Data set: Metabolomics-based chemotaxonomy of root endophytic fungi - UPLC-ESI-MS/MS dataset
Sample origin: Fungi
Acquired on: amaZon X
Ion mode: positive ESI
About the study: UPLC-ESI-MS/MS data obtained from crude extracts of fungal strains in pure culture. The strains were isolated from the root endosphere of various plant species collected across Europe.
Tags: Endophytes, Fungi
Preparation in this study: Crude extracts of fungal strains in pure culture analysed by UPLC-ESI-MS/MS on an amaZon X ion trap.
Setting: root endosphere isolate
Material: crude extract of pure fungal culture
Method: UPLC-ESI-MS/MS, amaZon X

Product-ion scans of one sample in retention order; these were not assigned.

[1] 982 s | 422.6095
+++ (over 25%)	336.159, 337.114
++ (5 to 25%)	134.050, 148.033, 161.980, 322.191, 350.133, 351.193, 364.152
+ (up to 5%)	224.803, 277.022, 282.303, 323.140, 338.136, 338.991, 350.968, 352.176, 379.176, 380.291, 387.740, 387.931, 405.245

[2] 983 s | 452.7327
+++ (over 25%)	312.266
++ (5 to 25%)	184.163, 310.293, 313.337
+ (up to 5%)	172.158, 187.053, 239.022, 311.133, 311.710, 314.240, 325.178, 325.961, 328.178, 368.762, 374.147, 389.058, 395.962

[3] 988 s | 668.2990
+++ (over 25%)	586.357, 587.344
++ (5 to 25%)	588.352, 589.413
+ (up to 5%)	530.225, 586.986, 592.022

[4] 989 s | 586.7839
+++ (over 25%)	474.154, 475.149, 530.259, 531.221
+ (up to 5%)	418.062, 476.095

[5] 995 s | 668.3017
+++ (over 25%)	586.375, 587.353
++ (5 to 25%)	588.313
+ (up to 5%)	282.948, 287.029, 360.304, 418.998, 434.990, 462.928, 475.054, 485.148, 497.909, 530.253, 531.178, 557.268, 585.209, 587.852, 589.314, 597.057, 599.323, 612.272, 650.303

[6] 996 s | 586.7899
+++ (over 25%)	474.185, 475.173, 530.263
++ (5 to 25%)	530.766, 531.338, 539.188, 567.150
+ (up to 5%)	309.991, 335.053, 347.928, 371.037, 421.084, 435.176, 476.116, 482.071, 503.115, 518.241, 531.633, 568.209, 584.426

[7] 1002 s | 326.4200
+++ (over 25%)	184.049, 186.165
++ (5 to 25%)	187.119, 282.272
+ (up to 5%)	185.864, 256.018

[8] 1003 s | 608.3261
+++ (over 25%)	226.802, 228.178, 311.022, 389.022, 411.022, 495.053, 505.210, 508.334, 518.989, 521.053, 545.491, 548.366, 563.147
++ (5 to 25%)	242.958, 351.923, 370.955, 525.923, 606.273
+ (up to 5%)	435.062

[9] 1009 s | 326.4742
+++ (over 25%)	186.155
++ (5 to 25%)	184.040, 187.273, 250.959
+ (up to 5%)	214.553

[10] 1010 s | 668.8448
+++ (over 25%)	299.022, 332.116, 346.959, 419.144, 431.991, 463.240, 496.272, 506.242, 557.112, 585.397, 586.402, 587.393, 601.147, 626.273
++ (5 to 25%)	280.930, 415.992, 495.334, 558.366, 599.522, 601.525, 625.209, 630.460

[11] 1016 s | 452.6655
+++ (over 25%)	312.232
++ (5 to 25%)	184.083, 310.205, 313.292, 368.846, 390.053
+ (up to 5%)	172.082, 226.771, 226.997, 239.928, 267.116, 279.116, 298.147, 314.992, 338.069, 367.740, 369.766, 383.898, 385.053, 405.241, 407.055, 435.066

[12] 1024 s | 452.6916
+++ (over 25%)	312.183, 313.290
++ (5 to 25%)	172.111, 276.990, 310.232, 368.662, 370.912
+ (up to 5%)	186.834, 207.991, 244.117, 283.803, 310.345, 314.240, 323.709, 324.890, 325.987, 329.928, 368.084, 369.668, 417.115, 436.147, 436.496

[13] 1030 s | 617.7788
+++ (over 25%)	337.053, 339.140, 361.179, 438.128, 477.178, 478.084, 516.323, 534.572, 534.860, 535.816, 552.803, 554.117, 558.914, 600.246
++ (5 to 25%)	331.053, 533.901, 534.396, 535.489, 536.448, 548.553, 597.022, 600.434

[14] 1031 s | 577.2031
+++ (over 25%)	179.178, 260.157, 263.147, 265.235, 276.186, 313.116, 364.899, 392.991, 493.871, 494.899, 495.088, 496.013, 511.314, 513.146, 514.803, 533.068, 558.565, 559.290, 560.213, 575.324
++ (5 to 25%)	277.084, 556.210

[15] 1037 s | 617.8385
+++ (over 25%)	192.834, 313.103, 339.153, 360.928, 386.991, 422.928, 438.207, 464.147, 499.275, 533.582, 534.388, 535.060, 536.542, 571.023, 575.173, 579.772, 615.397
++ (5 to 25%)	361.228, 370.147, 478.209, 553.647, 580.681

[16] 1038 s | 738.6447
+++ (over 25%)	259.114, 276.165, 558.406, 559.399, 576.428
++ (5 to 25%)	277.105, 300.156, 301.053, 366.100, 396.152, 454.923, 465.134, 560.391, 560.621, 561.424, 577.449, 654.361, 654.881, 655.294, 655.998, 690.385, 721.010

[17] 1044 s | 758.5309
+++ (over 25%)	738.559, 739.421
++ (5 to 25%)	576.198, 576.471, 577.198, 577.465, 739.618, 740.258, 740.551
+ (up to 5%)	256.999, 418.991, 574.910, 575.399, 578.445, 617.348, 617.574, 632.740, 645.272, 685.428, 687.523, 709.366, 716.428

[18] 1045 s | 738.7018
+++ (over 25%)	276.070, 558.399, 576.378
++ (5 to 25%)	259.048, 260.100, 277.069, 300.127, 396.145, 399.014, 457.463, 524.388, 559.558, 560.453, 561.545, 590.242, 644.991, 655.217, 656.326, 690.418, 691.420, 692.522, 713.459

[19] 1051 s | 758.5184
+++ (over 25%)	738.611, 739.440
++ (5 to 25%)	558.325, 576.271, 576.484, 577.573, 676.487, 739.581, 740.564
+ (up to 5%)	210.991, 295.272, 594.409, 605.054, 617.366, 618.453, 673.857, 675.035, 716.398, 722.459, 740.218, 741.266, 754.026

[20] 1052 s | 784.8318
+++ (over 25%)	498.272, 520.209, 526.209, 529.241, 576.401, 593.439, 597.397, 626.647, 643.449, 666.586, 698.709, 700.508, 701.929, 702.710, 708.303, 726.272, 740.203, 744.413, 746.671, 765.182, 766.053, 774.553

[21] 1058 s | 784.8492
+++ (over 25%)	287.084, 333.085, 338.992, 422.958, 459.524, 472.992, 491.365, 518.553, 520.240, 594.588, 597.365, 613.587, 649.272, 651.273, 700.494, 700.960, 701.448, 701.654, 708.866, 709.184, 764.397, 765.307

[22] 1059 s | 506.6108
+++ (over 25%)	268.184
++ (5 to 25%)	213.029, 226.850, 240.741, 257.053, 266.097, 266.308, 269.054, 285.834, 340.954, 341.842, 380.136, 422.045, 422.888, 423.845, 424.027, 424.293, 425.956, 450.384, 487.740
+ (up to 5%)	338.341, 462.482

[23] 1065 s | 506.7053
+++ (over 25%)	268.198, 341.965, 343.977
++ (5 to 25%)	170.084, 226.959, 238.994, 249.990, 256.173, 266.239, 267.022, 267.306, 269.139, 341.080, 342.928, 343.248, 423.062, 423.960, 487.397
+ (up to 5%)	156.053, 463.928, 478.337, 482.334

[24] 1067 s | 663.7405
+++ (over 25%)	495.190, 551.159, 607.299
++ (5 to 25%)	496.177, 499.774, 502.928, 534.959, 545.265, 550.698, 552.230, 579.835, 608.401, 616.303, 618.334, 628.021, 645.968, 652.803
+ (up to 5%)	334.959, 336.084, 549.272, 552.714, 580.214

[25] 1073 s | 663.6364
+++ (over 25%)	551.137, 607.357, 608.183
++ (5 to 25%)	333.866, 495.077, 509.803, 543.199, 552.211, 580.103, 581.050, 581.254, 645.366
+ (up to 5%)	267.928, 333.084, 335.897, 390.896, 438.900, 496.147, 551.354, 616.435, 642.053, 647.307

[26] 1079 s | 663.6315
+++ (over 25%)	551.174, 607.343, 608.224
++ (5 to 25%)	329.897, 332.178, 333.974, 448.959, 495.137, 496.001, 503.022, 508.772, 552.101, 558.968, 581.025, 581.971, 601.145, 602.156, 607.997, 614.991, 620.334, 643.428, 644.231
